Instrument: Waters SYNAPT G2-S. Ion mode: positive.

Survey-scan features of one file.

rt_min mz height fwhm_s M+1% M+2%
0.78 115.086 4.4e3 24 - -
0.87 152.071 8.1e5 17 - -
0.87 110.060 1.1e5 17 6 -
0.87 132.102 1.3e4 12 - -
0.87 175.056 5.5e3 29 - -
0.87 134.060 4.6e3 13 - -
0.93 215.016 9.3e4 20 6 -
0.93 327.068 1.9e4 12 14 -
0.93 211.070 1.5e4 17 10 -
0.93 221.092 1.5e4 13 - -
0.93 204.086 6.8e3 22 - -
0.93 130.065 5.9e3 21 - -
1.01 167.057 9.5e4 17 - -
1.01 218.139 5.4e4 20 - -
1.01 262.165 2.4e4 17 13 -
1.01 240.096 2.3e4 22 - -
1.01 290.134 1.3e4 17 - -
1.01 139.003 1.1e4 20 - -
1.01 110.035 1.1e4 17 - -
1.01 553.162 1.1e4 17 25 -
1.01 312.116 1.0e4 17 15 -
1.01 130.050 9.3e3 29 - -
1.01 159.077 7.4e3 25 - -
1.01 152.032 7.1e3 17 - -
1.01 240.109 6.9e3 22 - -
1.01 182.067 6.5e3 22 - -
1.01 226.118 5.7e3 17 - -
1.01 159.065 5.3e3 20 - -
1.01 531.180 5.1e3 17 - -
1.01 315.038 4.6e3 17 - -
1.01 153.041 4.6e3 22 - -
1.01 297.108 4.3e3 25 - -
1.06 271.075 2.0e5 24 11 4
1.06 182.027 8.4e4 24 8 4
1.06 208.043 8.0e4 24 10 3
1.06 293.056 6.0e4 24 12 5
1.06 140.017 5.7e4 24 7 4
1.06 254.048 3.6e4 24 13 -
1.06 225.069 3.0e4 24 16 5
1.06 344.059 2.1e4 12 14 -
1.06 166.032 1.8e4 24 12 24
1.06 168.064 9.8e3 25 - -
1.06 119.049 7.5e3 12 - -
1.06 230.186 6.7e3 25 - -
1.06 248.035 6.2e3 24 - -
1.06 309.030 5.9e3 24 19 -
1.06 212.054 5.2e3 17 - -
1.06 272.124 5.0e3 17 - -
1.06 147.045 4.6e3 20 - -
1.14 204.134 2.0e4 15 - -
1.14 216.033 1.8e4 12 - -
1.14 262.038 1.7e4 12 - -
1.14 136.076 1.6e4 15 - -
1.14 165.055 7.5e3 15 - -
1.14 160.108 7.2e3 15 - -
1.14 123.044 6.5e3 29 - -
1.14 248.023 4.3e3 15 - -
1.20 274.103 9.7e3 17 - -
1.20 199.108 8.8e3 20 - -
1.20 171.088 8.5e3 25 - -
1.20 185.103 7.1e3 28 - -
1.20 256.093 5.8e3 17 - -
1.20 181.097 4.6e3 28 - -
1.26 232.027 9.4e4 23 8 4
1.26 367.149 5.7e4 24 18 3
1.26 389.131 5.3e3 20 27 -
1.26 247.108 5.1e3 24 - -
1.34 241.155 5.4e4 32 14 1
1.34 136.039 4.2e4 17 - -
1.34 275.991 3.5e4 23 9 5
1.34 247.129 3.3e4 20 12 -
1.34 254.009 2.7e4 23 9 7
1.34 170.092 2.0e4 17 - -
1.34 245.160 1.6e4 20 - -
1.34 268.104 1.0e4 17 - -
1.34 291.965 1.0e4 23 9 11
1.34 196.034 9.9e3 23 13 -
1.34 269.975 9.5e3 28 10 -
1.34 136.062 7.5e3 17 - -
1.34 269.110 7.0e3 20 - -
1.34 230.102 6.1e3 25 15 -
1.34 528.991 5.9e3 23 22 -
1.40 153.066 3.2e5 17 6 -
1.40 447.105 5.5e4 12 - -
1.40 174.124 2.8e4 20 9 -
1.40 330.059 9.7e3 13 - -
1.48 182.067 3.8e4 17 - -
1.48 343.063 9.2e3 17 - -
1.48 166.050 8.2e3 17 - -
1.48 239.100 7.7e3 13 25 -
1.48 184.059 4.9e3 12 - -
1.54 276.144 5.5e4 17 13 -
1.54 257.113 4.3e4 17 - -
1.54 203.081 2.8e4 17 15 -
1.54 221.092 2.0e4 17 - -
1.54 175.087 1.4e4 17 10 -
1.54 396.068 1.0e4 20 23 -
1.54 130.065 7.5e3 17 - -
1.54 157.076 6.7e3 17 - -
1.54 125.024 6.4e3 13 - -
1.54 158.060 5.7e3 17 - -
1.54 379.085 5.5e3 40 - -
1.62 260.149 4.5e5 15 11 -
1.62 183.051 2.1e5 12 - -
1.62 380.094 1.1e5 17 15 3
1.62 218.139 4.5e4 15 - -
1.62 139.050 1.3e4 12 - -
1.62 493.180 1.3e4 15 - -
1.62 201.075 1.3e4 15 - -
1.62 204.064 1.1e4 20 - -
1.62 124.051 1.1e4 15 - -
1.62 222.079 7.3e3 15 - -
1.62 159.065 4.9e3 12 - -
1.68 152.071 2.2e6 17 7 -
1.68 328.103 7.1e5 17 - -
1.68 350.084 4.3e5 12 13 -
1.68 110.060 2.8e5 17 6 -
1.68 366.058 3.7e4 12 13 -
1.68 174.053 3.4e4 20 - -
1.68 286.128 2.2e4 12 - -
1.68 345.129 4.5e3 12 - -
1.74 167.057 7.1e5 16 - -
1.74 180.088 2.4e5 12 12 -
1.74 271.075 6.3e4 12 - -
1.74 262.164 4.1e4 16 - -
1.74 227.103 4.1e4 16 - -
1.74 182.027 2.9e4 12 - -
1.74 140.017 2.7e4 16 - -
1.74 208.043 2.6e4 12 - -
1.74 367.150 1.5e4 17 - -
1.74 231.084 1.3e4 20 - -
1.74 116.071 1.3e4 41 - -
1.74 249.085 1.1e4 12 - -
1.74 165.066 8.9e3 16 - -
1.74 209.092 8.1e3 16 - -
1.74 245.150 6.7e3 21 - -
1.74 272.124 5.5e3 16 - -
1.74 226.118 5.2e3 12 - -
1.82 182.081 3.1e5 21 9 -
1.82 120.081 2.0e5 17 8 -
1.82 232.027 1.9e5 12 - -
1.82 290.159 1.4e5 25 14 2
1.82 166.086 6.3e4 17 - -
1.82 108.044 4.4e4 17 9 -
1.82 140.071 1.5e4 17 - -
1.82 129.055 1.5e4 26 - -
1.82 137.045 1.3e4 17 - -
1.82 100.076 9.6e3 12 - -
1.82 310.128 8.9e3 12 - -
1.82 200.128 8.0e3 29 - -
1.82 256.118 7.8e3 26 - -
1.82 316.096 7.1e3 12 - -
1.82 169.072 5.8e3 16 - -
1.82 327.068 5.5e3 12 - -
1.82 213.074 5.1e3 25 - -
1.82 293.056 5.0e3 33 - -
1.82 125.024 4.8e3 26 - -
1.82 169.097 4.4e3 25 - -
1.82 164.107 4.3e3 17 - -
1.88 302.159 1.4e5 13 - -
1.88 132.044 7.1e4 12 - -
1.88 126.091 6.0e4 22 - -
1.88 148.112 3.7e4 13 - -
1.88 274.165 2.0e4 21 - -
1.88 213.123 1.2e4 17 - -
1.88 107.049 1.1e4 17 - -
1.88 229.118 9.8e3 17 - -
1.88 122.025 9.4e3 21 - -
1.88 184.097 8.8e3 17 - -
1.88 254.102 8.5e3 17 - -
1.88 192.102 7.3e3 17 - -
1.88 150.055 6.6e3 21 - -
1.88 237.123 6.4e3 21 - -
1.88 269.112 6.4e3 24 - -
1.88 208.097 5.9e3 29 - -
1.88 223.107 5.1e3 17 - -
1.88 253.117 5.0e3 29 - -
1.96 181.072 9.2e5 17 - -
1.96 188.071 7.5e5 13 10 -
1.96 146.060 3.4e5 17 - -
1.96 118.065 8.9e4 17 - -
1.96 205.097 8.5e4 22 - -
1.96 247.129 7.0e4 12 - -
1.96 201.123 3.7e4 12 - -
1.96 314.159 3.1e4 24 - -
1.96 275.110 3.0e4 29 - -
1.96 151.039 2.8e4 21 - -
1.96 302.196 2.7e4 26 - -
1.96 283.128 1.9e4 22 - -
1.96 229.155 1.8e4 17 - -
1.96 132.080 1.8e4 17 - -
1.96 277.117 1.7e4 13 - -
1.96 344.206 1.7e4 13 - -
1.96 286.139 1.4e4 13 - -
1.96 281.099 1.4e4 26 - -
1.96 285.144 1.3e4 26 - -
1.96 137.060 1.2e4 33 - -
1.96 309.141 1.2e4 29 - -
1.96 172.097 1.1e4 22 - -
1.96 269.149 1.1e4 17 - -
1.96 115.054 1.0e4 29 - -
1.96 117.057 9.9e3 29 - -
1.96 255.134 9.3e3 17 - -
1.96 153.055 8.2e3 24 - -
1.96 238.107 7.7e3 17 - -
1.96 224.127 7.6e3 22 - -
1.96 197.092 6.8e3 21 - -
1.96 267.133 6.5e3 17 - -
1.96 195.113 5.8e3 24 - -
1.96 255.083 5.7e3 24 - -
1.96 376.170 5.3e3 17 - -
1.96 196.097 5.2e3 29 - -
1.96 178.123 5.0e3 21 - -
1.96 198.113 4.7e3 17 - -
1.96 227.139 4.6e3 24 - -
1.96 209.129 4.6e3 29 - -
1.96 212.090 4.3e3 33 - -
1.96 155.070 4.2e3 17 - -
2.02 313.085 9.8e5 12 13 -
2.02 208.043 5.5e5 17 10 -
2.02 190.050 3.3e5 26 - -
2.02 271.075 1.8e5 17 - -
2.02 166.032 1.4e5 21 - -
2.02 162.055 1.3e5 17 - -
2.02 316.175 1.2e5 17 - -
2.02 225.069 1.1e5 21 - -
2.02 182.027 2.5e4 17 - -
2.02 319.136 2.2e4 17 - -
2.02 395.094 1.5e4 34 - -
2.02 346.222 1.3e4 21 - -
2.02 281.149 9.2e3 17 - -
2.02 251.139 9.0e3 21 - -
2.02 136.076 8.4e3 17 - -
2.02 124.039 7.8e3 17 - -
2.02 210.112 7.1e3 17 - -
2.10 288.180 7.4e4 21 - -
2.10 154.086 2.1e4 21 - -
2.10 327.141 7.4e3 16 - -
2.10 151.075 4.7e3 29 - -
2.10 252.085 4.6e3 12 - -
2.10 125.060 4.5e3 21 - -
2.16 197.129 6.2e4 12 - -
2.16 241.106 1.8e4 17 - -
2.16 325.126 1.4e4 17 - -
2.16 192.066 1.4e4 29 - -
2.16 316.211 1.3e4 12 - -
2.16 393.078 1.2e4 16 - -
2.16 320.117 1.1e4 26 - -
2.16 179.070 1.0e4 21 - -
2.16 229.064 8.7e3 16 - -
2.16 181.086 6.3e3 46 - -
2.16 149.060 6.1e3 24 - -
2.16 290.196 5.7e3 24 - -
2.16 306.136 5.6e3 21 - -
2.16 135.080 4.8e3 46 - -
2.16 232.097 4.5e3 29 - -
2.16 199.021 4.4e3 58 - -
2.22 134.060 4.2e4 16 - -
2.22 245.092 3.4e4 24 - -
2.22 130.066 3.3e4 25 - -
2.22 330.227 1.3e4 12 - -
2.22 144.102 9.0e3 21 - -
2.22 401.140 7.2e3 29 - -
2.22 163.075 5.9e3 29 - -
2.22 219.063 5.4e3 21 - -
2.22 220.062 4.3e3 16 - -
2.30 287.100 2.1e6 13 - -
2.30 130.050 1.4e6 13 - -
2.30 265.117 8.9e5 13 - -
2.30 248.092 2.5e5 13 - -
2.30 136.076 2.0e5 17 - -
2.30 129.066 1.8e5 13 - -
2.30 247.108 1.5e5 25 - -
2.30 118.065 1.0e5 13 8 -
2.30 147.077 9.3e4 13 - -
2.30 263.139 6.8e4 12 - -
2.30 300.180 6.2e4 17 - -
2.30 177.055 3.7e4 34 10 -
2.30 105.033 3.3e4 13 - -
2.30 220.097 3.1e4 13 - -
2.30 145.028 2.0e4 17 - -
2.30 322.131 9.4e3 21 - -
2.30 117.034 5.5e3 21 - -
2.36 283.115 1.0e5 12 20 -
2.36 319.126 8.9e4 21 - -
2.36 243.134 7.1e4 21 - -
2.36 330.191 4.9e4 17 - -
2.36 226.107 3.3e4 21 - -
2.36 340.175 2.6e4 21 - -
2.36 225.123 1.3e4 13 - -
2.36 237.123 1.2e4 32 - -
2.36 199.096 1.1e4 29 - -
2.36 344.115 5.8e3 17 - -
2.36 301.118 4.7e3 50 - -
2.36 353.156 4.4e3 54 - -
2.44 267.121 3.2e4 29 18 -
2.44 326.196 2.6e4 20 - -
2.44 350.086 1.2e4 17 19 -
2.44 285.129 8.7e3 25 - -
2.44 204.064 5.9e3 24 - -
2.44 278.141 5.3e3 20 - -
2.44 351.141 4.3e3 25 - -
2.50 302.196 1.1e5 17 16 -
2.50 346.222 3.4e4 17 - -
2.50 316.211 2.7e4 17 17 -
2.50 391.099 2.6e4 20 - -
2.50 239.089 2.5e4 17 - -
2.50 269.136 2.2e4 17 - -
2.50 397.109 1.6e4 20 16 -
2.50 221.078 8.7e3 20 - -
2.50 333.209 7.9e3 12 - -
2.50 335.157 6.1e3 20 - -
2.50 353.083 4.9e3 13 - -
2.50 193.049 4.5e3 29 - -
2.58 225.110 3.7e5 16 - -
2.58 149.096 2.4e4 16 - -
2.58 342.191 1.5e4 24 22 -
2.58 380.179 9.5e3 16 27 -
2.58 167.106 8.6e3 16 - -
2.58 321.170 8.5e3 17 - -
2.58 107.086 7.0e3 16 - -
2.58 249.111 6.9e3 41 - -
2.58 429.172 5.7e3 20 - -
2.58 381.115 5.7e3 16 - -
2.58 369.151 5.6e3 29 - -
2.58 131.086 5.4e3 53 - -
2.58 121.101 4.6e3 16 - -
2.58 250.106 4.4e3 16 - -
2.64 211.144 5.8e4 16 - -
2.64 254.100 2.2e4 12 - -
2.64 374.084 1.9e4 20 - -
2.64 237.073 1.6e4 29 - -
2.64 207.063 9.0e3 16 - -
2.64 449.198 7.2e3 17 - -
2.64 346.131 6.8e3 37 - -
2.64 339.179 6.6e3 20 - -
2.64 299.146 5.4e3 25 - -
2.64 139.075 5.0e3 17 - -
2.64 278.101 4.9e3 20 - -
2.70 297.144 1.1e4 34 - -
2.70 387.126 9.1e3 16 - -
2.70 238.107 6.9e3 25 - -
2.70 220.097 5.3e3 37 - -
2.78 206.079 3.7e4 20 - -
2.78 328.211 3.2e4 29 - -
2.78 311.146 1.7e4 17 20 -
2.78 197.080 1.2e4 13 - -
2.78 109.065 1.1e4 20 - -
2.78 199.021 9.8e3 17 - -
2.78 136.076 6.7e3 17 - -
2.78 217.122 5.4e3 29 - -
2.84 307.115 1.7e4 17 15 -
2.84 383.130 1.5e4 24 24 -
2.84 347.203 1.3e4 12 - -
2.84 285.131 1.1e4 13 - -
2.84 324.191 6.3e3 34 - -
2.84 344.170 6.2e3 13 - -
2.84 270.170 5.8e3 29 - -
2.84 239.126 5.0e3 32 - -
2.84 251.089 4.6e3 22 - -
2.92 344.206 3.2e5 17 16 2
2.92 279.131 2.7e5 13 - -
2.92 257.150 2.4e5 17 - -
2.92 130.050 2.9e4 17 7 -
2.92 240.123 2.9e4 17 - -
2.92 137.060 1.9e4 17 - -
2.92 213.112 1.7e4 41 - -
2.92 288.084 1.5e4 20 - -
2.92 221.079 1.2e4 20 - -
2.92 397.110 1.1e4 12 - -
2.92 111.080 6.3e3 20 - -
2.92 281.136 4.8e3 17 - -
2.98 239.089 8.1e4 17 - -
2.98 399.125 5.7e4 17 15 -
2.98 223.094 2.4e4 20 - -
2.98 227.126 1.3e4 17 - -
2.98 120.081 8.8e3 20 - -
3.06 330.227 7.1e4 15 17 -
3.06 265.105 1.6e4 29 14 -
3.06 388.232 1.4e4 15 - -
3.06 225.110 1.2e4 44 - -
3.06 463.156 1.2e4 20 - -
3.06 229.120 9.1e3 29 - -
3.06 151.075 8.2e3 15 - -
3.06 323.156 7.9e3 20 - -
3.06 328.175 7.0e3 17 - -
3.06 469.166 6.9e3 20 26 -
3.06 467.151 6.5e3 12 - -
3.06 354.226 5.4e3 25 - -
3.06 209.079 4.7e3 20 - -
3.12 267.120 3.3e4 25 14 -
3.12 298.165 1.4e4 42 - -
3.12 241.104 1.2e4 25 - -
3.12 191.106 1.2e4 17 - -
3.12 302.141 1.1e4 24 - -
3.12 304.154 1.1e4 24 - -
3.12 207.101 7.8e3 49 - -
3.12 181.086 7.5e3 17 - -
3.12 370.128 7.4e3 20 - -
3.12 425.140 7.0e3 25 - -
